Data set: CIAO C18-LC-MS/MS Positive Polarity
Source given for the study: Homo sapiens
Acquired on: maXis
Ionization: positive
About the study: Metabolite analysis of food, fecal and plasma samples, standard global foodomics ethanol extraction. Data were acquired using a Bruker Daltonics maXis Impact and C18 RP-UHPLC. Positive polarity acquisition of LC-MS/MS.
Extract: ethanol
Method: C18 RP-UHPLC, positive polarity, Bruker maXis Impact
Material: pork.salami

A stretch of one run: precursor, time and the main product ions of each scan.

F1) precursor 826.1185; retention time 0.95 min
> 188.0718;37
> 189.0754;5
> 203.1405;7
> 205.0987;16
> 622.0286;100
> 623.0321;16

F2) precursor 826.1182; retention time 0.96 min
> 188.0718;34
> 189.0749;5
> 203.1410;4
> 205.0983;17
> 622.0287;100
> 623.0312;15

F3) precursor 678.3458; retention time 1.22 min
> 126.0567;9
> 141.1025;27
> 142.1068;5
> 167.1209;4
> 169.0973;39
> 195.1127;14
> 229.1576;5
> 251.1371;5
> 266.1531;17
> 272.0476;4
> 281.0865;4
> 316.1512;22
> 317.1479;5
> 335.2057;5
> 363.2021;13
> 413.2052;70
> 414.2107;14
> 510.2558;100
> 511.2590;21
> 607.3091;33
> 608.3126;13
> 609.3204;5
> 622.0259;28
> 678.3468;49

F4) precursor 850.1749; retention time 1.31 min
> 86.0974;4
> 116.0714;30
> 229.1559;100
> 230.1587;15
> 231.1718;29
> 622.0297;19

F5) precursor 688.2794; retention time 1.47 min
> 70.0664;6
> 86.0997;7
> 213.0896;12
> 230.1141;100
> 231.0629;17
> 231.1169;7
> 244.0632;7
> 266.0447;19
> 298.1403;4
> 316.1474;8
> 344.1439;5
> 345.1416;13
> 445.9882;5
> 459.1686;17
> 622.0265;5

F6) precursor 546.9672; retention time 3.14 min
> 70.0660;32
> 129.1035;11
> 141.1034;72
> 142.1067;6
> 169.0986;100
> 170.0992;8
> 195.1139;7
> 212.1411;7
> 222.1235;12
> 226.1574;18
> 240.1337;20
> 258.1462;8
> 266.1511;26
> 276.1585;8
> 309.1949;11
> 323.2087;9
> 337.1895;42
> 338.1877;10
> 355.1977;8
> 364.2018;9
> 380.2304;8
> 387.1824;6
> 405.2013;6
> 408.2235;21
> 409.2310;6
> 448.7505;6
> 452.2521;8
> 505.2783;16

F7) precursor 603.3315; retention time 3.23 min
> 70.0661;22
> 129.1037;9
> 141.1031;57
> 169.0983;100
> 170.1016;9
> 222.1257;13
> 226.1558;11
> 240.1362;28
> 241.1387;7
> 258.1462;7
> 266.1508;30
> 267.1549;7
> 309.1918;13
> 323.2092;12
> 337.1888;69
> 338.1889;13
> 364.2060;12
> 380.2336;9
> 405.1973;8
> 408.2256;29
> 434.2367;9
> 448.2504;13
> 452.2512;9
> 505.2742;21
> 506.2846;11
> 576.3128;27
> 577.3159;13
> 581.3013;6

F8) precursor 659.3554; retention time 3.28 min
> 70.0656;25
> 129.1026;7
> 141.1024;63
> 169.0970;100
> 170.1011;12
> 222.1230;9
> 226.1549;13
> 240.1338;30
> 266.1494;29
> 276.1548;8
> 309.1901;16
> 323.2054;15
> 337.1855;73
> 338.1877;14
> 355.1961;8
> 364.2015;17
> 380.2296;9
> 408.2205;25
> 434.2363;11
> 448.2446;20
> 448.7448;10
> 477.2786;7
> 505.2734;26
> 532.2869;8
> 576.3104;28
> 577.3135;9
> 599.2961;8
> 630.3407;18

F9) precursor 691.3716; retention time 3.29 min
> 70.0655;8
> 129.1024;12
> 141.1021;59
> 169.0969;100
> 170.0993;11
> 212.1380;7
> 222.1225;13
> 226.1539;15
> 240.1342;35
> 266.1490;21
> 309.1924;12
> 323.2082;19
> 337.1869;53
> 338.1859;14
> 373.2076;19
> 380.2267;7
> 403.7227;7
> 408.2224;23
> 434.2379;8
> 470.2587;67
> 471.2576;21
> 487.7676;23
> 505.2736;17
> 571.8096;27
> 572.3102;8
> 576.3085;13
> 638.3438;21
> 691.3704;38

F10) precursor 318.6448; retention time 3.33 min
> 70.0663;16
> 100.0217;20
> 110.0719;64
> 146.0286;15
> 156.0481;43
> 156.0779;100
> 157.0515;6
> 157.0820;6
> 183.1498;9
> 197.0746;10
> 243.0841;4
> 251.1527;5
> 269.1614;10

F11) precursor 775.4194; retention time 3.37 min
> 70.0658;20
> 141.1026;55
> 169.0976;100
> 170.1014;15
> 222.1216;14
> 226.1047;35
> 240.1362;29
> 266.1498;27
> 276.1519;11
> 299.1015;60
> 309.1905;23
> 323.2097;16
> 337.1885;68
> 367.2025;11
> 380.2285;16
> 408.2246;17
> 409.2279;13
> 470.2603;79
> 471.2635;19
> 488.2699;19
> 497.1977;14
> 505.2813;23
> 571.8109;25
> 638.3528;15
> 655.8608;26
> 656.3577;20
> 673.3627;17
> 775.4182;69

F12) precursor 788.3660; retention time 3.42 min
> 102.0561;4
> 185.0933;9
> 213.0874;16
> 227.1051;9
> 233.1492;5
> 245.0768;5
> 342.1301;37
> 343.1326;6
> 344.1434;5
> 439.1491;5
> 457.1575;100
> 458.1610;24
> 459.1653;5
> 528.2313;30
> 529.2375;7
> 556.2249;90
> 557.2283;27
> 558.2269;6
> 641.3116;6
> 669.3087;29
> 670.3117;11
> 788.3640;20
